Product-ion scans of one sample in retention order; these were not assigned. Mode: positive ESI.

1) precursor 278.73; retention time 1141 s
130.40 67
146.87 242
148.80 464
166.54 901
178.59 64
198.37 126
204.51 999
222.74 60
242.35 313
250.85 56
260.72 413
264.50 63
270.84 92
278.74 768

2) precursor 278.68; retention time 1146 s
119.76 136
123.09 127
126.42 49
148.80 233
166.54 687
204.43 999
221.50 73
232.24 132
234.36 83
250.82 50
259.61 47
260.71 426
263.30 102
278.77 652

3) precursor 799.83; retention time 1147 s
501.21 447
528.94 284
553.63 408
590.96 999
603.52 658
612.40 561
623.37 543
659.44 305
726.30 508
752.05 871
753.48 348
754.57 335
791.26 355
799.74 260

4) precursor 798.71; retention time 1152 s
279.71 191
459.78 220
471.92 800
516.42 350
571.91 600
602.95 403
638.79 187
685.89 228
718.31 330
736.85 328
737.69 429
744.40 999
757.47 223
799.01 644

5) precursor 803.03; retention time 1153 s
412.90 999
508.70 197
636.12 464
644.19 178
672.73 252
681.86 193
691.20 271
715.38 808
722.44 280
741.20 159
756.12 425
782.20 252
793.65 314
803.18 851

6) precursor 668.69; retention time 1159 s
279.05 342
370.55 452
374.79 249
508.49 683
520.80 391
524.97 999
526.64 324
527.51 531
565.16 88
593.73 498
609.75 314
646.44 632
652.68 370
653.93 662

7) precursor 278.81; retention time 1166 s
96.41 49
148.78 681
162.69 73
166.06 154
166.69 817
204.52 999
222.62 90
233.81 36
250.82 106
260.83 221
278.72 489

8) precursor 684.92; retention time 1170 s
354.89 88
355.83 46
358.59 173
359.36 64
372.55 34
428.75 999
429.75 570
684.79 66

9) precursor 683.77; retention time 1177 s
284.57 35
298.53 42
354.76 126
358.36 271
428.71 999
684.06 47

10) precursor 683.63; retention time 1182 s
266.81 51
354.77 150
358.30 500
372.42 52
428.72 999
444.49 59
460.05 46
492.28 34
635.90 42
638.02 103

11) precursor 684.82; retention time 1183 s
284.64 72
354.78 128
355.85 61
358.13 202
359.24 113
372.13 46
428.01 32
428.76 999
429.76 371
666.50 67
684.94 81

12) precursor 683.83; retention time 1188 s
266.92 34
354.65 79
358.30 261
372.51 46
428.65 999
446.50 30
460.29 65
629.15 87

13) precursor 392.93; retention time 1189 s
111.93 63
113.50 137
148.96 782
149.90 380
150.89 71
166.71 388
167.65 116
168.72 52
260.50 481
261.48 398
278.62 610
279.65 999
280.70 201
391.17 72

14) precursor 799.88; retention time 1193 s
427.02 552
637.86 129
651.19 132
654.91 52
670.91 573
672.36 216
685.36 241
695.24 348
760.64 411
799.91 999

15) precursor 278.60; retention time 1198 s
85.48 67
112.50 33
130.30 76
148.84 546
152.72 102
166.60 999
182.01 77
204.49 173
242.81 42
245.60 32
246.61 74
259.57 70
278.84 415

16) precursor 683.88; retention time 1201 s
284.70 74
354.72 93
358.36 442
372.58 52
386.73 36
428.70 999
444.76 51
683.67 178

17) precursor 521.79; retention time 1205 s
297.17 31
333.58 51
351.20 145
365.43 34
394.99 35
395.60 411
408.53 50
409.61 999
504.32 61
522.02 147

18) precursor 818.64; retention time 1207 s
281.99 638
427.80 999
459.57 169
712.69 364
714.01 218
731.75 800
743.70 118
760.89 374

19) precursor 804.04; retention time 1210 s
412.93 999
414.02 43
424.62 114
435.85 44
523.89 69
585.78 95
671.62 85
691.63 60
699.28 36
758.07 44
803.85 96

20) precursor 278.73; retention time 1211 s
110.17 43
112.48 35
124.95 66
148.77 521
166.55 999
180.68 67
204.39 316
209.85 118
221.02 49
233.65 31
260.33 91
261.02 216
278.94 891

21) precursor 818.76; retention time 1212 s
396.67 112
610.04 108
623.24 131
656.08 251
692.41 54
809.83 999

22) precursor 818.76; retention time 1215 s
327.08 232
426.81 231
428.71 314
509.40 999
590.17 226
609.86 349
784.18 110
786.11 396
788.23 194
799.71 79
801.37 120
819.04 181

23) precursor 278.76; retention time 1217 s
144.46 47
148.76 691
166.61 999
204.17 78
218.46 46
242.81 74
249.10 70
260.78 184
278.98 157

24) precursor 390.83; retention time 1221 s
112.58 42
148.85 999
166.65 471
259.37 41
260.39 213
278.60 741

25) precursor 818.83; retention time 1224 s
259.83 107
350.31 142
426.17 204
513.39 235
522.86 66
569.72 78
596.78 356
728.21 164
773.39 209
783.28 772
791.35 48
800.79 244
801.57 135
803.28 999

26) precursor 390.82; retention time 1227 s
112.42 61
148.86 999
166.65 497
259.63 42
260.37 236
278.62 703

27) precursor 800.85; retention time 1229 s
511.71 140
635.28 463
642.61 284
654.03 131
754.15 43
782.46 69
800.54 999

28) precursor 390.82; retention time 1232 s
148.86 999
166.62 532
259.38 36
260.38 183
278.65 840

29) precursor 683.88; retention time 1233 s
238.52 40
284.79 67
294.63 46
354.59 115
358.28 350
428.76 999
459.04 31
683.95 196

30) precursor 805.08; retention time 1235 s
412.96 892
414.01 999
795.48 36
805.18 67

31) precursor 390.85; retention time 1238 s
112.43 49
148.86 970
165.85 37
166.67 505
180.54 41
260.38 250
278.61 999

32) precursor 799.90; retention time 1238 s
612.63 999
641.68 871
656.73 440
799.88 147

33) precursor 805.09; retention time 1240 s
412.96 999
413.96 959
805.04 62

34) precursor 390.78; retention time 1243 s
112.47 34
148.87 999
166.65 518
260.34 170
278.63 774

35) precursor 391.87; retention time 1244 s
148.87 695
166.62 315
260.35 620
278.64 999

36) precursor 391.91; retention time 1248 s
112.54 48
148.85 673
166.65 236
258.68 39
260.33 527
277.75 32
278.63 999

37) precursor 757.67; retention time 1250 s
266.62 65
280.87 147
282.42 135
284.60 70
298.50 999
344.57 65
354.72 51
357.62 60
358.41 186
392.63 53
414.71 76
428.66 248
502.67 491
758.05 107

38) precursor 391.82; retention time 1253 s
112.48 65
148.86 863
166.61 296
259.54 59
260.41 551
278.60 999

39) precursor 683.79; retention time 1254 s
284.66 54
354.77 155
358.36 361
370.94 32
372.45 41
428.71 999
460.21 46
683.85 63

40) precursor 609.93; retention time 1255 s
284.56 76
298.61 97
354.75 999
370.70 64
386.28 116
414.63 31
592.66 36
609.81 265

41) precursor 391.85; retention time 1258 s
112.42 69
148.86 743
166.62 293
180.43 32
260.25 619
278.61 999

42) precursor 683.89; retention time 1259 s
354.72 122
358.45 339
428.72 999
460.22 47
683.71 106

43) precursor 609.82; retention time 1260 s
238.45 58
284.60 138
298.49 132
354.77 999
370.62 93
372.33 40
386.47 40
576.78 56
609.70 133

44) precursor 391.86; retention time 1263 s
112.58 46
148.87 727
166.64 316
259.23 36
260.30 560
278.64 999

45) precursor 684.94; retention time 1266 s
284.73 56
298.51 55
354.71 86
355.81 89
358.32 254
359.47 137
428.77 999
429.77 617
444.46 46
445.90 63
460.61 41
666.72 70
684.80 38

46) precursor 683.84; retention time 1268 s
284.68 31
354.78 137
358.34 305
372.47 40
428.71 999
444.67 46
683.78 79

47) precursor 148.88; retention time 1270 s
66.92 15
72.41 26
107.74 50
110.39 16
116.49 64
130.29 51
130.96 8
140.07 13
148.80 999

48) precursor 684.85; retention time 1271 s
224.64 30
284.59 45
354.78 110
358.43 184
359.44 87
428.77 999
429.74 369
444.71 43
446.16 31
666.60 47

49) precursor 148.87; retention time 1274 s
72.58 24
102.02 6
116.13 14
122.04 6
130.65 76
134.28 14
148.83 999

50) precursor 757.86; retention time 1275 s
266.82 96
280.71 122
282.54 88
298.43 999
312.11 78
342.14 61
354.81 74
357.77 48
358.42 317
414.68 65
428.76 613
444.58 42
502.69 547
758.06 78

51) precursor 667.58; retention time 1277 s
364.91 791
412.74 999
483.66 753

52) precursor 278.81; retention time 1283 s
115.89 177
137.32 56
149.02 349
166.51 596
180.67 75
191.43 68
204.38 999
222.81 98
232.60 204
246.16 57
248.91 51
260.89 180
261.84 104
278.94 225

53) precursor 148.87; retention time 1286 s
106.66 41
115.51 20
116.54 81
129.96 12
130.68 25
131.67 29
134.15 21
134.76 11
148.81 999

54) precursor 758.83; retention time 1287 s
266.68 87
280.89 166
284.62 56
298.43 999
299.43 216
312.51 77
354.83 77
358.34 294
359.47 64
428.76 517
429.78 99
502.78 864
503.72 111
740.41 105

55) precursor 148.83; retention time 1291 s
58.68 15
72.73 13
116.66 45
130.05 16
131.02 15
134.19 26
148.78 999

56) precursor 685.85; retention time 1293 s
354.83 65
355.74 50
356.75 49
358.34 219
359.50 142
360.42 277
385.80 46
428.77 831
429.74 999
430.77 768
444.64 86
445.74 56
446.70 56
667.48 83

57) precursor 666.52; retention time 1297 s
224.51 999
369.09 874
423.86 281
449.96 206
512.01 163
525.36 112
535.02 61
629.99 92
647.82 202

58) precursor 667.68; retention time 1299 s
505.54 999

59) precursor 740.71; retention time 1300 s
368.06 233
415.50 77
581.74 999
582.62 414
586.59 183
625.57 50
630.57 596
721.39 203
731.66 70

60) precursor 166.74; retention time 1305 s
104.69 27
106.42 38
113.58 14
120.25 106
124.55 41
135.01 44
137.71 16
138.59 77
148.76 332
152.37 18
166.79 999

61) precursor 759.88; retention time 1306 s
280.92 286
282.30 161
298.51 999
299.49 858
300.50 226
358.27 206
359.52 254
429.00 313
429.86 250
430.64 197
502.73 643
503.72 919
504.76 454
741.62 187

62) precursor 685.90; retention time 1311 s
354.81 78
355.70 84
356.61 47
358.47 167
359.54 141
360.42 116
428.77 727
429.79 999
430.76 424
446.72 51
461.36 32
667.60 40
684.17 113
685.77 68

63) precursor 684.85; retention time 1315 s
284.71 42
354.76 115
355.82 34
358.36 148
359.47 67
427.90 32
428.79 999
429.78 327
444.71 56
666.61 86

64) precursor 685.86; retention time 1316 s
354.72 110
355.74 103
356.95 85
358.65 102
359.47 113
360.39 92
428.77 767
429.78 999
430.74 436
444.68 46
460.54 69
461.37 53
667.65 86
685.89 35

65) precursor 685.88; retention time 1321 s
238.25 40
354.73 100
355.76 72
356.81 57
358.36 187
359.40 101
360.33 63
428.78 686
429.81 999
430.77 545
447.14 53
461.07 54
667.56 76
685.88 75

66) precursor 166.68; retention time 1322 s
106.73 34
119.79 182
120.92 172
134.67 119
138.36 46
148.68 750
152.58 38
163.10 38
166.90 999

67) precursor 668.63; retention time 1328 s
240.91 282
398.50 178
435.82 999
521.98 480
525.58 496
535.88 811
604.30 399
662.34 684

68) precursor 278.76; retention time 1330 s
122.90 40
131.55 79
147.08 149
148.66 332
166.59 875
175.11 118
180.62 84
202.06 160
204.40 999
218.78 174
219.66 61
242.61 50
260.42 652
278.91 234

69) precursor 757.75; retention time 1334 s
266.43 78
280.94 175
282.58 118
297.66 130
298.40 999
312.48 158
354.76 70
358.26 315
372.58 114
414.72 118
428.74 495
502.69 554
534.34 75
741.71 88

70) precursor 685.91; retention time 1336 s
284.76 62
354.86 129
355.82 109
357.86 59
358.57 206
359.49 229
360.49 197
372.62 61
428.82 840
429.82 999
430.82 707
446.17 51
447.54 46
685.79 190

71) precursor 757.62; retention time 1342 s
266.64 123
280.70 119
282.70 84
297.64 58
298.39 999
312.61 171
349.28 69
354.75 207
358.33 304
414.76 129
428.77 201
502.71 344
740.55 84
757.59 66

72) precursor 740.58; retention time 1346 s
243.92 422
580.97 169
581.76 372
659.86 25
704.27 201
740.80 999

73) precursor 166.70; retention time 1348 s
74.88 41
99.82 43
103.66 63
106.79 70
119.71 208
120.85 191
133.54 57
134.65 158
137.65 96
138.68 86
148.70 889
149.77 66
162.89 28
166.81 999

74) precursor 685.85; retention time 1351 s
239.97 40
354.76 62
355.67 95
358.67 133
359.68 43
360.40 87
428.75 602
429.75 999
430.80 464
445.91 47
651.63 35
684.21 50
685.85 61

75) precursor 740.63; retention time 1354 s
580.54 625
582.00 718
594.18 999
705.24 52
722.04 203
740.81 526

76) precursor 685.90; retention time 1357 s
354.72 100
355.89 94
356.86 43
358.00 44
358.62 133
359.66 121
360.57 91
372.65 45
428.77 741
429.76 999
430.80 665
445.16 63
667.53 43
685.80 147

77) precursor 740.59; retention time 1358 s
358.47 196
466.92 232
500.18 104
581.92 397
609.96 316
740.81 999

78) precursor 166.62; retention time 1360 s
56.71 25
84.01 40
84.71 40
106.83 79
112.75 34
119.71 67
121.04 135
134.41 137
138.70 40
140.86 43
148.73 612
149.51 65
162.69 44
166.89 999

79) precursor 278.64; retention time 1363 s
145.71 35
148.83 302
149.69 46
166.56 328
203.17 97
204.55 999
232.66 77
259.35 105
260.60 102
278.80 139

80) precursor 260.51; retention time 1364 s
124.72 32
136.63 43
155.07 23
168.68 78
182.46 36
184.34 17
195.43 16
232.34 57
237.66 61
242.00 88
242.72 372
243.94 72
246.56 49
260.86 999

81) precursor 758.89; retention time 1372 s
266.88 44
280.77 116
296.56 37
298.43 999
299.45 174
312.28 65
354.79 54
358.19 117
359.51 69
428.73 299
429.75 190
502.70 678
503.74 222
740.56 69

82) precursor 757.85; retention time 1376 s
266.84 85
280.69 68
282.40 108
284.73 62
295.88 76
297.59 100
298.49 999
344.65 56
354.73 101
358.48 186
428.71 581
446.49 58
502.73 472
757.88 54

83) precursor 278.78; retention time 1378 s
134.45 31
148.86 537
166.64 444
180.46 58
182.62 47
204.49 999
215.74 43
232.86 66
260.65 125
278.92 107

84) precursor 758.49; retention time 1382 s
266.75 30
280.93 189
282.46 42
297.32 37
298.34 676
312.42 95
354.76 53
358.45 148
372.44 43
414.77 64
428.74 503
502.00 37
502.74 999
740.74 37

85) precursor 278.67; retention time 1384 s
137.73 83
148.76 490
166.65 394
203.81 192
204.63 999
216.73 77
217.34 63
222.79 55
242.08 73
249.92 50
256.46 51
260.10 122
260.91 87
278.97 60

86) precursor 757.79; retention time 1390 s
266.78 95
280.92 94
282.51 127
296.73 96
297.45 63
298.40 999
312.46 189
344.43 58
358.35 250
414.87 63
428.70 452
502.11 126
502.72 776
758.10 65

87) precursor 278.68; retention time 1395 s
110.87 49
144.55 67
148.89 115
166.56 367
180.55 31
182.40 79
201.74 54
204.43 999
208.88 77
233.12 39
242.63 57
260.66 152

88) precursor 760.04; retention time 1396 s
280.80 152
298.51 999
299.53 412
300.57 258
312.53 103
358.38 299
360.32 132
428.76 315
429.77 291
430.77 133
502.60 380
503.81 780
504.83 253
759.83 98

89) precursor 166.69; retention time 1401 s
106.74 137
108.66 118
119.62 110
120.92 196
122.53 223
123.14 94
131.22 29
133.64 30
134.59 54
138.68 116
148.77 379
149.93 45
166.86 999

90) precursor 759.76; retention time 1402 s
281.00 116
298.55 999
299.53 428
312.38 135
313.66 97
358.54 156
359.42 128
428.76 268
429.77 415
430.73 103
502.77 479
503.72 866
504.70 282
741.46 150

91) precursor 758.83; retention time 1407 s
280.92 171
282.27 108
297.77 104
298.50 751
299.52 141
312.20 63
354.81 102
358.50 126
414.79 70
428.78 534
429.76 143
502.73 999
503.78 200
740.51 105

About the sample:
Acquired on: LCQ Advantage
Preparation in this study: Culture extracts fractionated into seven fractions (A-G), each run in triplicate; LC-MS/MS on an LCQ Advantage ion trap.
Run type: medium control
Treatment: taurolithocholic acid (TLCA)
Study: Biofilm inhibitor taurolithocholic acid alters colony morphology, specialized metabolism, and virulence of Pseudomonas aeruginosa
Accession: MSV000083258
